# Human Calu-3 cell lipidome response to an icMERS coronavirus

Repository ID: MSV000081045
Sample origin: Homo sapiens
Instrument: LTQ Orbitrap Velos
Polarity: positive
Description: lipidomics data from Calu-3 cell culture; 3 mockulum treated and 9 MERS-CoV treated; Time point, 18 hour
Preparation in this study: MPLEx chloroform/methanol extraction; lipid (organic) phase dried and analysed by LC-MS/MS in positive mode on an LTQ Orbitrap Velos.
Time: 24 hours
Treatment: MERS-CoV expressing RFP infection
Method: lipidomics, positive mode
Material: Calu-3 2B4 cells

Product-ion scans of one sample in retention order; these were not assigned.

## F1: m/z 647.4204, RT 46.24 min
| m/z | rel. int. |
|---|---|
| 479.234 | 7 |
| 535.297 | 56 |
| 591.359 | 100 |
| 647.421 | 88 |

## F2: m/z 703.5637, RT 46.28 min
| m/z | rel. int. |
|---|---|
| 183.964 | 100 |
| 184.951 | 29 |
| 185.968 | 11 |
| 644.502 | 2 |
| 685.675 | 18 |

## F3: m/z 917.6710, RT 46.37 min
| m/z | rel. int. |
|---|---|
| 469.392 | 54 |
| 470.397 | 100 |
| 471.395 | 56 |

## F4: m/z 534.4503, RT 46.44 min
| m/z | rel. int. |
|---|---|
| 113.133 | 3 |
| 114.839 | 4 |
| 124.989 | 3 |
| 243.890 | 3 |
| 250.254 | 8 |
| 262.253 | 20 |
| 314.918 | 3 |
| 328.332 | 3 |
| 367.111 | 6 |
| 423.170 | 25 |
| 426.660 | 4 |
| 479.234 | 100 |

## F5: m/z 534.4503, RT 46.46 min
| m/z | rel. int. |
|---|---|
| 131.022 | 3 |
| 181.123 | 3 |
| 278.307 | 4 |
| 352.362 | 4 |
| 362.166 | 3 |
| 403.262 | 3 |
| 423.281 | 7 |
| 447.456 | 17 |
| 451.538 | 10 |
| 472.566 | 6 |
| 474.343 | 7 |
| 476.474 | 5 |
| 479.345 | 96 |
| 488.343 | 4 |
| 489.571 | 3 |
| 492.442 | 3 |
| 498.561 | 12 |
| 499.465 | 9 |
| 506.543 | 3 |
| 516.627 | 100 |
| 517.569 | 19 |
| 526.176 | 10 |

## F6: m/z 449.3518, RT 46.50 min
| m/z | rel. int. |
|---|---|
| 85.049 | 22 |
| 86.052 | 10 |
| 99.068 | 23 |
| 100.122 | 11 |
| 101.044 | 2 |
| 141.051 | 78 |
| 142.078 | 65 |
| 143.174 | 15 |
| 148.991 | 3 |
| 149.976 | 4 |
| 289.220 | 34 |
| 290.172 | 100 |
| 291.147 | 100 |
| 307.166 | 3 |
| 308.177 | 15 |
| 309.171 | 22 |
| 431.406 | 6 |

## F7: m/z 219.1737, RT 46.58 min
| m/z | rel. int. |
|---|---|
| 106.997 | 7 |
| 109.118 | 32 |
| 123.148 | 20 |
| 128.957 | 6 |
| 133.162 | 15 |
| 135.025 | 38 |
| 136.022 | 12 |
| 137.066 | 20 |
| 145.031 | 38 |
| 149.176 | 24 |
| 159.008 | 16 |
| 162.121 | 10 |
| 163.092 | 84 |
| 173.126 | 13 |
| 176.006 | 10 |
| 177.161 | 52 |
| 178.031 | 13 |
| 187.060 | 14 |
| 189.055 | 7 |
| 191.125 | 31 |
| 201.099 | 100 |
| 203.130 | 63 |

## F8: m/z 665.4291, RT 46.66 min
| m/z | rel. int. |
|---|---|
| 91.862 | 3 |
| 146.981 | 13 |
| 207.139 | 4 |
| 222.904 | 3 |
| 292.962 | 3 |
| 296.081 | 4 |
| 407.065 | 3 |
| 439.201 | 4 |
| 441.193 | 4 |
| 479.233 | 13 |
| 495.273 | 7 |
| 497.243 | 33 |
| 535.297 | 41 |
| 537.075 | 3 |
| 540.471 | 5 |
| 541.476 | 79 |
| 553.303 | 22 |
| 586.514 | 4 |
| 591.358 | 60 |
| 625.795 | 3 |
| 647.421 | 100 |
| 663.451 | 4 |

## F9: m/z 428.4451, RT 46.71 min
| m/z | rel. int. |
|---|---|
| 149.006 | 5 |
| 163.018 | 16 |
| 165.018 | 100 |
| 175.036 | 7 |
| 177.089 | 7 |
| 191.040 | 8 |
| 201.132 | 4 |
| 205.056 | 27 |
| 219.071 | 12 |
| 233.083 | 6 |
| 275.112 | 5 |
| 289.142 | 4 |
| 317.261 | 4 |
| 318.938 | 7 |
| 331.282 | 4 |
| 341.036 | 7 |
| 352.404 | 14 |
| 356.423 | 11 |
| 359.376 | 4 |
| 373.388 | 5 |
| 401.378 | 35 |
| 411.390 | 38 |

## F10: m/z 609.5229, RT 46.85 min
| m/z | rel. int. |
|---|---|
| 141.164 | 12 |
| 155.169 | 6 |
| 211.189 | 5 |
| 221.118 | 7 |
| 223.170 | 7 |
| 225.209 | 24 |
| 267.252 | 6 |
| 275.302 | 5 |
| 281.279 | 57 |
| 293.350 | 13 |
| 311.362 | 7 |
| 355.114 | 100 |
| 369.393 | 7 |
| 371.233 | 6 |
| 549.549 | 12 |
| 551.601 | 12 |
| 553.519 | 36 |
| 565.560 | 7 |
| 577.295 | 8 |
| 591.587 | 68 |
| 592.547 | 17 |
| 603.499 | 6 |

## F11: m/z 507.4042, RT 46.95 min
| m/z | rel. int. |
|---|---|
| 157.147 | 3 |
| 225.022 | 12 |
| 238.222 | 5 |
| 253.063 | 4 |
| 307.287 | 3 |
| 319.260 | 3 |
| 338.111 | 3 |
| 349.419 | 9 |
| 409.297 | 7 |
| 410.361 | 5 |
| 443.486 | 5 |
| 445.528 | 8 |
| 448.472 | 8 |
| 450.221 | 12 |
| 461.754 | 11 |
| 462.500 | 37 |
| 465.774 | 3 |
| 472.579 | 3 |
| 475.135 | 5 |
| 489.508 | 100 |
| 490.574 | 29 |
| 499.167 | 7 |

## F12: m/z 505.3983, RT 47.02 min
| m/z | rel. int. |
|---|---|
| 193.026 | 14 |
| 205.118 | 12 |
| 225.232 | 22 |
| 259.180 | 16 |
| 269.319 | 21 |
| 293.324 | 14 |
| 315.229 | 7 |
| 325.384 | 8 |
| 348.253 | 12 |
| 407.394 | 9 |
| 409.221 | 15 |
| 416.419 | 11 |
| 421.175 | 5 |
| 441.496 | 25 |
| 445.389 | 27 |
| 447.340 | 11 |
| 449.489 | 11 |
| 460.425 | 25 |
| 487.402 | 100 |
| 488.580 | 30 |
| 496.854 | 6 |
| 497.484 | 45 |

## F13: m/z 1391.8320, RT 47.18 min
| m/z | rel. int. |
|---|---|
| 556.695 | 100 |
| 716.332 | 16 |
| 734.488 | 19 |
| 788.714 | 26 |
| 857.604 | 16 |
| 878.530 | 57 |
| 1141.790 | 23 |
| 1245.793 | 71 |
| 1272.771 | 20 |
| 1285.053 | 29 |
| 1347.045 | 58 |
| 1373.171 | 64 |

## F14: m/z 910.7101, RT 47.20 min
| m/z | rel. int. |
|---|---|
| 282.970 | 38 |
| 284.119 | 10 |
| 285.023 | 13 |
| 441.297 | 5 |
| 543.444 | 6 |
| 626.524 | 4 |
| 627.645 | 9 |
| 628.667 | 9 |
| 647.595 | 7 |
| 648.698 | 13 |
| 649.626 | 55 |
| 650.628 | 100 |
| 651.706 | 17 |
| 654.391 | 4 |
| 668.642 | 5 |
| 691.668 | 4 |
| 726.813 | 5 |
| 826.557 | 4 |
| 850.580 | 6 |
| 891.969 | 7 |
| 892.919 | 6 |
| 893.766 | 14 |

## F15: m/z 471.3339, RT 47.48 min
| m/z | rel. int. |
|---|---|
| 91.869 | 1 |
| 93.960 | 1 |
| 97.126 | 1 |
| 151.924 | 1 |
| 152.175 | 1 |
| 171.005 | 3 |
| 190.017 | 2 |
| 227.152 | 1 |
| 228.170 | 1 |
| 274.812 | 1 |
| 321.732 | 1 |
| 329.172 | 7 |
| 330.175 | 15 |
| 331.178 | 5 |
| 471.333 | 100 |

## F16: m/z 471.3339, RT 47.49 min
| m/z | rel. int. |
|---|---|
| 329.306 | 27 |
| 330.235 | 40 |
| 331.301 | 43 |
| 453.461 | 100 |
| 454.403 | 34 |

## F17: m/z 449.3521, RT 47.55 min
| m/z | rel. int. |
|---|---|
| 85.052 | 20 |
| 86.055 | 11 |
| 99.039 | 17 |
| 100.009 | 10 |
| 101.140 | 2 |
| 141.040 | 68 |
| 142.055 | 58 |
| 143.103 | 11 |
| 148.973 | 9 |
| 149.951 | 6 |
| 151.057 | 4 |
| 289.191 | 35 |
| 290.163 | 96 |
| 291.126 | 100 |
| 307.349 | 4 |
| 308.287 | 19 |
| 309.175 | 18 |
| 391.469 | 2 |
| 431.418 | 14 |

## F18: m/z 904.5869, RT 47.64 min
| m/z | rel. int. |
|---|---|
| 146.809 | 5 |
| 168.808 | 6 |
| 183.778 | 5 |
| 184.073 | 19 |
| 203.797 | 5 |
| 286.990 | 15 |
| 317.784 | 5 |
| 363.974 | 6 |
| 385.348 | 6 |
| 394.814 | 5 |
| 402.073 | 5 |
| 406.249 | 5 |
| 463.215 | 9 |
| 819.511 | 100 |
| 876.901 | 5 |
| 897.026 | 6 |

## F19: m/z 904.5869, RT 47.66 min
| m/z | rel. int. |
|---|---|
| 287.064 | 40 |
| 470.542 | 4 |
| 471.434 | 5 |
| 547.350 | 3 |
| 549.345 | 8 |
| 607.303 | 4 |
| 647.732 | 4 |
| 649.449 | 3 |
| 689.265 | 3 |
| 692.560 | 5 |
| 727.527 | 3 |
| 793.708 | 4 |
| 794.674 | 3 |
| 819.648 | 100 |
| 820.465 | 6 |
| 834.241 | 3 |
| 844.723 | 3 |
| 845.660 | 4 |
| 863.029 | 3 |
| 869.127 | 4 |
| 886.574 | 10 |
| 887.703 | 26 |

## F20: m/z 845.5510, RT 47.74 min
| m/z | rel. int. |
|---|---|
| 120.966 | 8 |
| 184.073 | 18 |
| 195.001 | 11 |
| 264.267 | 24 |
| 265.271 | 19 |
| 269.226 | 10 |
| 283.018 | 11 |
| 292.188 | 5 |
| 339.289 | 19 |
| 341.304 | 15 |
| 387.289 | 7 |
| 407.257 | 10 |
| 441.235 | 15 |
| 459.246 | 40 |
| 487.224 | 10 |
| 489.237 | 18 |
| 505.231 | 100 |
| 507.248 | 58 |
| 515.486 | 5 |
| 587.969 | 5 |
| 606.832 | 5 |
| 725.023 | 5 |

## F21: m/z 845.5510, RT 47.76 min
| m/z | rel. int. |
|---|---|
| 269.288 | 2 |
| 459.296 | 5 |
| 489.419 | 2 |
| 503.580 | 3 |
| 505.307 | 28 |
| 507.339 | 10 |
| 559.423 | 7 |
| 585.591 | 100 |
| 586.281 | 2 |
| 660.708 | 3 |
| 827.593 | 20 |

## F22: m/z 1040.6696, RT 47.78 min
| m/z | rel. int. |
|---|---|
| 536.513 | 43 |
| 554.724 | 8 |
| 606.942 | 3 |
| 638.302 | 5 |
| 639.868 | 4 |
| 687.444 | 3 |
| 698.742 | 9 |
| 716.532 | 10 |
| 768.577 | 3 |
| 786.537 | 3 |
| 836.566 | 4 |
| 860.777 | 20 |
| 862.786 | 2 |
| 877.975 | 8 |
| 878.686 | 18 |
| 905.708 | 3 |
| 919.542 | 5 |
| 922.582 | 3 |
| 956.458 | 4 |
| 980.624 | 5 |
| 1022.750 | 100 |
| 1023.903 | 8 |

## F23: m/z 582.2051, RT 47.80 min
| m/z | rel. int. |
|---|---|
| 236.980 | 38 |
| 311.074 | 5 |
| 371.087 | 7 |
| 526.277 | 2 |
| 531.914 | 2 |
| 533.131 | 100 |
| 564.639 | 5 |

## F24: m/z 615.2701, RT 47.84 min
| m/z | rel. int. |
|---|---|
| 239.174 | 23 |
| 240.200 | 9 |
| 241.269 | 6 |
| 269.203 | 3 |
| 327.385 | 16 |
| 328.299 | 18 |
| 329.315 | 3 |
| 340.010 | 5 |
| 341.077 | 6 |
| 342.008 | 12 |
| 596.335 | 4 |
| 597.603 | 21 |
| 598.277 | 100 |
| 607.411 | 2 |

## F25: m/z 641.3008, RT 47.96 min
| m/z | rel. int. |
|---|---|
| 199.194 | 11 |
| 309.197 | 10 |
| 354.427 | 24 |
| 372.244 | 8 |
| 453.269 | 9 |
| 469.467 | 15 |
| 483.419 | 9 |
| 515.365 | 10 |
| 517.586 | 43 |
| 518.440 | 12 |
| 521.361 | 9 |
| 522.412 | 9 |
| 527.780 | 13 |
| 529.424 | 18 |
| 581.505 | 24 |
| 583.377 | 14 |
| 585.514 | 42 |
| 605.428 | 16 |
| 622.518 | 12 |
| 623.590 | 100 |
| 624.550 | 83 |
| 630.169 | 31 |

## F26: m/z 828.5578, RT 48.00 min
| m/z | rel. int. |
|---|---|
| 183.973 | 27 |
| 409.405 | 10 |
| 472.549 | 14 |
| 476.336 | 7 |
| 503.423 | 9 |
| 528.342 | 6 |
| 612.641 | 5 |
| 629.625 | 19 |
| 645.634 | 21 |
| 687.899 | 6 |
| 727.559 | 9 |
| 728.698 | 5 |
| 730.755 | 8 |
| 741.572 | 22 |
| 742.553 | 8 |
| 744.780 | 5 |
| 753.198 | 8 |
| 754.656 | 13 |
| 755.806 | 5 |
| 769.530 | 100 |
| 799.023 | 6 |
| 810.712 | 34 |

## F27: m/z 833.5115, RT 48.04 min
| m/z | rel. int. |
|---|---|
| 265.055 | 3 |
| 282.977 | 100 |
| 355.088 | 2 |
| 551.572 | 33 |
| 573.562 | 15 |
| 591.603 | 5 |

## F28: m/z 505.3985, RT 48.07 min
| m/z | rel. int. |
|---|---|
| 125.144 | 5 |
| 172.840 | 5 |
| 197.151 | 5 |
| 239.063 | 4 |
| 307.261 | 6 |
| 334.194 | 8 |
| 353.404 | 5 |
| 367.286 | 8 |
| 379.328 | 4 |
| 389.284 | 6 |
| 407.339 | 6 |
| 411.458 | 6 |
| 420.505 | 4 |
| 445.424 | 12 |
| 447.433 | 5 |
| 459.441 | 5 |
| 475.780 | 5 |
| 477.500 | 5 |
| 487.500 | 100 |
| 488.377 | 25 |
| 497.323 | 18 |
| 497.949 | 7 |

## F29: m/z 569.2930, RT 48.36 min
| m/z | rel. int. |
|---|---|
| 345.043 | 17 |
| 401.106 | 70 |
| 457.168 | 100 |
| 513.230 | 2 |

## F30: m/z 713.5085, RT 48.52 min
| m/z | rel. int. |
|---|---|
| 154.923 | 36 |
| 195.008 | 6 |
| 210.941 | 30 |
| 247.188 | 11 |
| 265.190 | 44 |
| 285.303 | 12 |
| 295.224 | 9 |
| 303.265 | 31 |
| 321.186 | 16 |
| 375.250 | 62 |
| 393.228 | 64 |
| 394.308 | 6 |
| 401.288 | 15 |
| 419.299 | 18 |
| 449.316 | 26 |
| 457.287 | 16 |
| 475.438 | 12 |
| 577.587 | 100 |
| 578.573 | 21 |
| 653.564 | 22 |
| 654.563 | 16 |
| 657.519 | 8 |

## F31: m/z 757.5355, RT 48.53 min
| m/z | rel. int. |
|---|---|
| 124.999 | 3 |
| 155.010 | 8 |
| 184.073 | 100 |
| 185.077 | 32 |
| 186.077 | 19 |
| 187.081 | 3 |
| 262.252 | 3 |
| 265.251 | 2 |
| 339.289 | 11 |

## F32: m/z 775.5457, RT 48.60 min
| m/z | rel. int. |
|---|---|
| 120.966 | 4 |
| 148.965 | 2 |
| 162.953 | 2 |
| 168.872 | 2 |
| 184.073 | 100 |
| 185.077 | 11 |
| 192.003 | 13 |
| 234.823 | 2 |
| 250.862 | 3 |
| 339.289 | 4 |
| 394.305 | 2 |
| 437.077 | 2 |
| 454.695 | 2 |
| 538.627 | 3 |
| 581.390 | 2 |
| 594.275 | 2 |
| 608.970 | 2 |
| 652.718 | 2 |
| 715.603 | 3 |
| 724.848 | 2 |
| 743.972 | 2 |
| 767.479 | 2 |

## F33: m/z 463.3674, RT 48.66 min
| m/z | rel. int. |
|---|---|
| 99.083 | 44 |
| 100.130 | 26 |
| 141.058 | 65 |
| 142.113 | 61 |
| 155.089 | 51 |
| 156.080 | 30 |
| 165.030 | 16 |
| 211.059 | 19 |
| 289.169 | 36 |
| 290.218 | 100 |
| 291.188 | 93 |
| 303.135 | 41 |
| 304.212 | 79 |
| 305.246 | 69 |
| 308.199 | 34 |
| 309.317 | 45 |
| 321.255 | 11 |
| 322.265 | 15 |
| 323.316 | 26 |
| 351.274 | 40 |
| 445.469 | 84 |
| 446.360 | 36 |

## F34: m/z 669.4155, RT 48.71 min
| m/z | rel. int. |
|---|---|
| 255.131 | 10 |
| 283.142 | 21 |
| 295.320 | 11 |
| 307.303 | 11 |
| 340.240 | 20 |
| 354.412 | 11 |
| 374.353 | 18 |
| 401.184 | 11 |
| 402.259 | 12 |
| 483.299 | 12 |
| 591.326 | 10 |
| 593.516 | 10 |
| 609.593 | 12 |
| 611.521 | 100 |
| 613.009 | 11 |
| 625.730 | 13 |
| 633.295 | 14 |
| 637.500 | 10 |
| 650.888 | 24 |
| 651.673 | 100 |
| 652.530 | 29 |
| 661.000 | 28 |

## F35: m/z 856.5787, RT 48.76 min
| m/z | rel. int. |
|---|---|
| 183.998 | 95 |
| 185.005 | 39 |
| 286.915 | 10 |
| 423.328 | 12 |
| 463.289 | 11 |
| 548.668 | 11 |
| 551.601 | 17 |
| 589.407 | 9 |
| 614.897 | 14 |
| 627.048 | 9 |
| 633.563 | 23 |
| 657.721 | 20 |
| 671.552 | 19 |
| 684.766 | 14 |
| 716.544 | 10 |
| 725.813 | 10 |
| 762.708 | 10 |
| 769.466 | 13 |
| 796.670 | 15 |
| 798.669 | 13 |
| 811.266 | 9 |
| 838.650 | 100 |

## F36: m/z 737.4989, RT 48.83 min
| m/z | rel. int. |
|---|---|
| 175.113 | 7 |
| 184.098 | 100 |
| 295.346 | 11 |
| 406.384 | 8 |
| 520.504 | 11 |
| 532.521 | 12 |
| 552.634 | 11 |
| 592.352 | 9 |
| 596.578 | 63 |
| 610.821 | 8 |
| 613.791 | 13 |
| 623.292 | 11 |
| 639.556 | 51 |
| 677.697 | 41 |
| 679.578 | 27 |
| 692.700 | 10 |
| 701.724 | 8 |
| 705.698 | 8 |
| 718.868 | 19 |
| 719.734 | 36 |
| 720.674 | 13 |
| 728.717 | 8 |

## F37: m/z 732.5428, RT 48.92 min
| m/z | rel. int. |
|---|---|
| 183.963 | 100 |
| 185.027 | 29 |
| 186.054 | 10 |

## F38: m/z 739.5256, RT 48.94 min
| m/z | rel. int. |
|---|---|
| 154.889 | 15 |
| 184.004 | 5 |
| 191.191 | 3 |
| 205.148 | 5 |
| 210.955 | 20 |
| 219.194 | 3 |
| 247.223 | 19 |
| 265.214 | 77 |
| 275.228 | 5 |
| 285.271 | 19 |
| 303.285 | 54 |
| 321.262 | 32 |
| 323.364 | 4 |
| 339.390 | 6 |
| 401.282 | 29 |
| 419.258 | 24 |
| 457.305 | 31 |
| 475.347 | 27 |
| 529.543 | 12 |
| 603.628 | 100 |
| 679.675 | 3 |
| 683.590 | 6 |

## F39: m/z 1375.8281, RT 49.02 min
| m/z | rel. int. |
|---|---|
| 509.196 | 11 |
| 540.662 | 5 |
| 653.471 | 11 |
| 681.862 | 6 |
| 708.607 | 26 |
| 765.934 | 23 |
| 784.297 | 12 |
| 864.953 | 31 |
| 905.747 | 12 |
| 921.074 | 29 |
| 935.035 | 19 |
| 1049.873 | 8 |
| 1067.762 | 15 |
| 1114.990 | 9 |
| 1229.731 | 52 |
| 1279.969 | 47 |
| 1301.074 | 12 |
| 1357.443 | 21 |
| 1358.122 | 100 |

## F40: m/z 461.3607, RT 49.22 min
| m/z | rel. int. |
|---|---|
| 83.018 | 4 |
| 85.054 | 29 |
| 99.056 | 34 |
| 113.056 | 9 |
| 139.949 | 2 |
| 141.065 | 74 |
| 148.932 | 9 |
| 155.082 | 67 |
| 289.120 | 100 |
| 303.125 | 94 |
| 307.171 | 37 |
| 321.205 | 27 |
| 443.417 | 4 |

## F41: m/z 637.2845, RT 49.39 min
| m/z | rel. int. |
|---|---|
| 99.026 | 17 |
| 133.101 | 1 |
| 147.116 | 14 |
| 161.132 | 2 |
| 181.008 | 2 |
| 189.163 | 3 |
| 197.002 | 4 |
| 255.023 | 2 |
| 257.039 | 2 |
| 260.974 | 7 |
| 311.086 | 3 |
| 313.103 | 2 |
| 336.995 | 2 |
| 337.029 | 3 |
| 369.164 | 5 |
| 393.062 | 6 |
| 449.130 | 66 |
| 469.118 | 1 |
| 525.179 | 6 |
| 581.241 | 6 |
| 637.286 | 100 |

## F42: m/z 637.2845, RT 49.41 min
| m/z | rel. int. |
|---|---|
| 369.280 | 5 |
| 371.150 | 3 |
| 393.189 | 5 |
| 449.155 | 42 |
| 450.195 | 4 |
| 525.201 | 12 |
| 579.610 | 4 |
| 581.268 | 100 |
| 619.586 | 3 |

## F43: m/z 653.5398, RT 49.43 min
| m/z | rel. int. |
|---|---|
| 145.068 | 19 |
| 155.200 | 19 |
| 157.101 | 19 |
| 159.085 | 25 |
| 171.139 | 19 |
| 173.158 | 24 |
| 187.236 | 21 |
| 199.162 | 29 |
| 201.207 | 19 |
| 213.201 | 20 |
| 227.192 | 21 |
| 265.294 | 30 |
| 297.290 | 19 |
| 339.259 | 38 |
| 342.366 | 100 |
| 343.307 | 34 |
| 368.390 | 22 |
| 371.443 | 59 |
| 397.143 | 25 |
| 597.428 | 82 |
| 635.569 | 54 |
| 636.695 | 24 |

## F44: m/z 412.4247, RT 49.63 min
| m/z | rel. int. |
|---|---|
| 217.088 | 3 |
| 301.205 | 22 |
| 325.371 | 2 |
| 352.380 | 2 |
| 377.436 | 2 |
| 384.330 | 3 |
| 394.421 | 100 |
| 395.405 | 15 |

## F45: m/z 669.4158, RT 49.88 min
| m/z | rel. int. |
|---|---|
| 250.245 | 9 |
| 351.367 | 4 |
| 427.448 | 6 |
| 429.351 | 6 |
| 431.400 | 6 |
| 479.303 | 8 |
| 488.549 | 16 |
| 489.650 | 8 |
| 507.694 | 7 |
| 518.628 | 6 |
| 566.449 | 10 |
| 577.500 | 7 |
| 593.492 | 7 |
| 595.530 | 7 |
| 606.759 | 5 |
| 611.475 | 100 |
| 624.799 | 7 |
| 633.636 | 10 |
| 634.538 | 5 |
| 651.638 | 54 |
| 652.347 | 18 |
| 660.715 | 8 |

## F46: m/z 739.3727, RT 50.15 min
| m/z | rel. int. |
|---|---|
| 93.070 | 3 |
| 95.085 | 5 |
| 97.100 | 4 |
| 98.984 | 5 |
| 107.085 | 3 |
| 109.101 | 4 |
| 121.101 | 5 |
| 135.116 | 4 |
| 137.000 | 4 |
| 149.132 | 3 |
| 155.010 | 33 |
| 184.073 | 100 |
| 185.077 | 5 |
| 211.036 | 17 |
| 265.254 | 3 |
| 311.258 | 7 |
| 312.262 | 6 |
| 401.246 | 3 |
| 475.277 | 3 |
| 526.328 | 4 |
| 598.492 | 14 |
| 641.439 | 9 |

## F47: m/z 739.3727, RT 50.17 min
| m/z | rel. int. |
|---|---|
| 184.004 | 6 |
| 365.376 | 4 |
| 475.338 | 13 |
| 597.602 | 5 |
| 598.561 | 60 |
| 641.548 | 4 |
| 720.401 | 3 |
| 722.300 | 100 |
| 722.956 | 3 |

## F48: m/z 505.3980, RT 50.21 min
| m/z | rel. int. |
|---|---|
| 166.966 | 4 |
| 171.156 | 4 |
| 191.191 | 5 |
| 207.118 | 3 |
| 223.212 | 3 |
| 279.268 | 3 |
| 281.078 | 2 |
| 283.278 | 3 |
| 300.154 | 2 |
| 311.325 | 6 |
| 380.280 | 3 |
| 445.363 | 12 |
| 446.361 | 4 |
| 447.308 | 15 |
| 451.509 | 3 |
| 460.411 | 5 |
| 469.552 | 6 |
| 470.494 | 5 |
| 487.465 | 100 |
| 488.499 | 45 |
| 489.502 | 4 |
| 497.048 | 11 |

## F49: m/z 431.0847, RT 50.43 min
| m/z | rel. int. |
|---|---|
| 320.926 | 2 |
| 341.005 | 16 |
| 342.041 | 16 |
| 343.005 | 100 |
| 343.969 | 5 |
| 358.987 | 2 |
| 361.005 | 13 |

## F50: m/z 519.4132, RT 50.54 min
| m/z | rel. int. |
|---|---|
| 232.166 | 4 |
| 253.255 | 5 |
| 311.379 | 5 |
| 363.410 | 4 |
| 365.427 | 4 |
| 387.361 | 5 |
| 393.248 | 8 |
| 426.824 | 6 |
| 437.443 | 7 |
| 459.483 | 9 |
| 460.880 | 9 |
| 465.674 | 5 |
| 474.515 | 5 |
| 475.508 | 5 |
| 483.679 | 5 |
| 484.582 | 6 |
| 487.391 | 5 |
| 489.332 | 6 |
| 497.127 | 5 |
| 501.551 | 100 |
| 502.450 | 26 |
| 503.407 | 11 |

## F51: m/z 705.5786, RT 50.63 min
| m/z | rel. int. |
|---|---|
| 183.970 | 100 |
| 184.953 | 27 |
| 185.960 | 9 |
| 686.607 | 5 |
| 687.609 | 10 |

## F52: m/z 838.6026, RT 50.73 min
| m/z | rel. int. |
|---|---|
| 627.608 | 41 |
| 639.796 | 2 |
| 651.780 | 9 |
| 652.692 | 11 |
| 653.634 | 100 |
| 697.672 | 9 |
| 740.773 | 2 |
| 779.838 | 7 |
| 780.749 | 12 |
| 820.722 | 3 |

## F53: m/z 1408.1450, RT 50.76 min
| m/z | rel. int. |
|---|---|
| 685.711 | 3 |
| 686.717 | 3 |
| 703.739 | 96 |
| 704.698 | 100 |
| 705.673 | 15 |
| 717.673 | 4 |
| 718.723 | 5 |
| 886.748 | 60 |
| 887.749 | 83 |
| 888.747 | 15 |

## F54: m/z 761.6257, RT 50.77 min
| m/z | rel. int. |
|---|---|
| 183.992 | 100 |
| 185.065 | 23 |
| 281.084 | 4 |
| 283.149 | 4 |
| 431.209 | 2 |
| 432.184 | 4 |
| 505.351 | 6 |
| 523.486 | 3 |
| 575.955 | 4 |
| 576.718 | 7 |
| 663.419 | 6 |
| 689.557 | 2 |
| 702.638 | 13 |
| 703.693 | 5 |
| 718.621 | 2 |
| 743.672 | 6 |
| 744.683 | 7 |

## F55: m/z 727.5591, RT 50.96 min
| m/z | rel. int. |
|---|---|
| 146.982 | 8 |
| 542.489 | 10 |
| 543.493 | 28 |
| 544.496 | 72 |
| 667.484 | 21 |
| 668.488 | 100 |
| 727.562 | 23 |

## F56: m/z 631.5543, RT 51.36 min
| m/z | rel. int. |
|---|---|
| 147.021 | 8 |
| 161.156 | 10 |
| 163.082 | 17 |
| 164.102 | 10 |
| 175.109 | 11 |
| 189.145 | 13 |
| 215.174 | 9 |
| 267.247 | 16 |
| 268.285 | 14 |
| 272.273 | 12 |
| 289.274 | 20 |
| 290.279 | 20 |
| 291.304 | 9 |
| 327.323 | 10 |
| 328.329 | 11 |
| 341.361 | 9 |
| 342.379 | 14 |
| 345.333 | 73 |
| 346.349 | 100 |
| 347.339 | 37 |
| 556.735 | 16 |
| 557.742 | 10 |

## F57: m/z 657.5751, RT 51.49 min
| m/z | rel. int. |
|---|---|
| 383.182 | 8 |
| 401.278 | 10 |
| 453.892 | 7 |
| 471.462 | 10 |
| 516.520 | 9 |
| 529.780 | 9 |
| 531.426 | 12 |
| 537.554 | 8 |
| 539.521 | 10 |
| 545.246 | 9 |
| 550.396 | 9 |
| 556.774 | 11 |
| 563.447 | 10 |
| 573.513 | 11 |
| 595.319 | 8 |
| 599.603 | 26 |
| 612.533 | 12 |
| 621.572 | 12 |
| 626.153 | 7 |
| 639.649 | 100 |
| 640.612 | 77 |
| 651.984 | 9 |

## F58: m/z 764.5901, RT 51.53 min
| m/z | rel. int. |
|---|---|
| 183.962 | 41 |
| 526.440 | 2 |
| 579.596 | 10 |
| 623.536 | 100 |
| 666.510 | 4 |
| 705.771 | 3 |
| 706.606 | 83 |

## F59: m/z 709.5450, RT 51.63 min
| m/z | rel. int. |
|---|---|
| 124.999 | 3 |
| 184.073 | 100 |
| 185.077 | 35 |
| 186.077 | 25 |
| 187.081 | 3 |

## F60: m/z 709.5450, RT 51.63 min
| m/z | rel. int. |
|---|---|
| 184.031 | 100 |
| 185.038 | 34 |
| 186.020 | 25 |
| 187.026 | 3 |

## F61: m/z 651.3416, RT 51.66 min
| m/z | rel. int. |
|---|---|
| 277.246 | 8 |
| 295.270 | 77 |
| 322.041 | 35 |
| 632.139 | 3 |
| 632.912 | 5 |
| 634.267 | 100 |

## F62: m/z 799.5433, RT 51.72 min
| m/z | rel. int. |
|---|---|
| 433.263 | 4 |
| 441.280 | 4 |
| 459.303 | 100 |
| 461.261 | 54 |
| 487.298 | 4 |
| 781.607 | 16 |

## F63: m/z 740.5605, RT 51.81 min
| m/z | rel. int. |
|---|---|
| 183.996 | 100 |
| 557.501 | 6 |
| 599.542 | 96 |
| 680.763 | 5 |
| 681.506 | 38 |
| 722.699 | 3 |
| 723.446 | 4 |
